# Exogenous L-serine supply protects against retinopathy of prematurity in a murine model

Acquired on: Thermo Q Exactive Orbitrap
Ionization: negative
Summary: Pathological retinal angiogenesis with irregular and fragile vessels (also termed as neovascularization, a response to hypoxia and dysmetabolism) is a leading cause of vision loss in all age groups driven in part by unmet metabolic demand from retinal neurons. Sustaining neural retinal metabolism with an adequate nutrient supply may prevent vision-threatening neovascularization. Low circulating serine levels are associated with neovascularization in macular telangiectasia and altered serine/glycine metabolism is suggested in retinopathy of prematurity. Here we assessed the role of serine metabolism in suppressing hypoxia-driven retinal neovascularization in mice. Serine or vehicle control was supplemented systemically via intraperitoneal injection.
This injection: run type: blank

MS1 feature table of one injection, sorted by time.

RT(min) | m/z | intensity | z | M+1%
22.02 | 156.9417 | 2.5e4 | - | -
22.02 | 355.8718 | 2.3e4 | - | -
22.02 | 96.9870 | 2.0e4 | - | -
22.02 | 472.8073 | 1.8e4 | - | -
22.02 | 628.7694 | 1.7e4 | - | -
22.02 | 506.8316 | 1.5e4 | - | -
22.02 | 367.8810 | 1.4e4 | - | -
22.02 | 656.7520 | 1.0e4 | - | -
22.02 | 469.8228 | 8.8e3 | - | -
22.02 | 575.7873 | 8.1e3 | - | -
22.02 | 612.7957 | 7.6e3 | - | -
22.02 | 342.8818 | 7.4e3 | - | -
22.02 | 583.7737 | 7.2e3 | - | -
22.02 | 567.8004 | 6.4e3 | - | -
22.02 | 697.7249 | 5.7e3 | - | -
22.02 | 269.2476 | 5.3e3 | - | -
22.02 | 648.7656 | 5.1e3 | - | -
22.05 | 456.8335 | 2.9e4 | - | -
22.05 | 139.9742 | 2.3e4 | - | -
22.05 | 440.8593 | 2.2e4 | - | -
22.05 | 206.9486 | 2.2e4 | - | -
22.05 | 363.8587 | 2.1e4 | - | -
22.05 | 522.8053 | 2.0e4 | - | -
22.05 | 347.8845 | 2.0e4 | - | -
22.05 | 375.8679 | 1.9e4 | - | -
22.05 | 424.8278 | 1.9e4 | - | -
22.05 | 200.9406 | 1.7e4 | - | -
22.05 | 156.9506 | 1.5e4 | - | -
22.05 | 206.8361 | 1.2e4 | - | -
22.05 | 856.6724 | 1.2e4 | - | -
22.05 | 611.7574 | 9.3e3 | 1 | 42
22.05 | 477.8097 | 9.0e3 | - | -
22.05 | 578.7722 | 8.9e3 | - | -
22.05 | 636.7563 | 7.6e3 | - | -
22.05 | 689.7387 | 7.6e3 | - | -
22.05 | 734.7333 | 6.9e3 | - | -
22.05 | 664.7396 | 6.7e3 | - | -
22.05 | 978.6093 | 6.0e3 | - | -
22.05 | 766.6813 | 5.9e3 | - | -
22.05 | 546.8238 | 5.9e3 | - | -
22.07 | 383.8550 | 1.4e4 | - | -
22.07 | 149.0455 | 7.0e3 | - | -
22.07 | 500.8236 | 6.6e3 | - | -
22.07 | 202.9514 | 6.4e3 | - | -
22.07 | 392.8620 | 6.3e3 | - | -
22.07 | 180.9308 | 6.1e3 | - | -
22.07 | 556.7928 | 5.9e3 | - | -
22.07 | 705.7122 | 5.3e3 | - | -
22.07 | 138.9690 | 5.1e3 | - | -
22.09 | 120.0189 | 2.5e4 | - | -
22.09 | 595.7833 | 6.6e3 | - | -
22.09 | 425.8479 | 6.0e3 | - | -
22.11 | 391.8420 | 8.4e3 | - | -
22.11 | 550.7876 | 8.0e3 | - | -
22.11 | 434.8126 | 5.3e3 | - | -
22.14 | 246.9028 | 9.3e3 | - | -
22.14 | 101.9796 | 7.4e3 | - | -
22.14 | 441.8219 | 6.4e3 | - | -
22.14 | 161.0455 | 6.1e3 | - | -
22.14 | 516.7975 | 5.9e3 | - | -
22.14 | 130.9738 | 5.1e3 | - | -
22.16 | 554.7530 | 8.5e3 | - | -
22.16 | 485.7968 | 6.6e3 | - | -
22.16 | 311.8801 | 5.6e3 | - | -
22.21 | 672.7262 | 6.9e3 | - | -
22.21 | 544.7800 | 6.3e3 | - | -
22.21 | 572.7669 | 6.2e3 | - | -
22.21 | 594.7456 | 5.1e3 | - | -
22.23 | 450.8283 | 1.0e4 | - | -
22.23 | 84.6914 | 5.1e3 | - | -
22.25 | 97.9825 | 5.5e3 | - | -
22.28 | 78.3834 | 5.3e3 | - | -
22.30 | 382.8171 | 1.6e4 | - | -
22.30 | 368.8410 | 7.0e3 | - | -
22.30 | 528.8061 | 5.2e3 | - | -
22.32 | 88.4868 | 5.5e3 | - | -
22.37 | 134.0458 | 8.1e3 | - | -
22.39 | 342.8244 | 1.4e4 | - | -
22.39 | 181.0581 | 6.0e3 | - | -
22.41 | 230.0746 | 2.0e4 | - | -
22.41 | 245.0534 | 1.3e4 | - | -
22.41 | 294.8661 | 5.2e3 | - | -
22.44 | 229.0794 | 2.3e4 | - | -
22.44 | 319.0623 | 1.1e4 | - | -
22.44 | 149.0455 | 7.9e3 | - | -
22.44 | 276.8526 | 7.8e3 | - | -
22.44 | 201.0634 | 7.1e3 | - | -
22.44 | 119.0236 | 5.6e3 | - | -
22.48 | 313.1847 | 6.2e3 | - | -
22.55 | 172.9977 | 1.1e4 | - | -
22.58 | 372.9996 | 5.0e3 | - | -
22.60 | 460.7971 | 5.5e3 | - | -
22.62 | 172.9153 | 1.8e4 | - | -
22.62 | 76.9566 | 8.6e3 | - | -
22.67 | 195.0850 | 2.3e4 | - | -
22.67 | 178.0584 | 1.2e4 | - | -
22.69 | 149.0455 | 1.1e4 | - | -
22.69 | 211.0590 | 6.9e3 | - | -
22.69 | 174.0658 | 6.1e3 | - | -
22.74 | 138.0920 | 2.4e4 | - | -
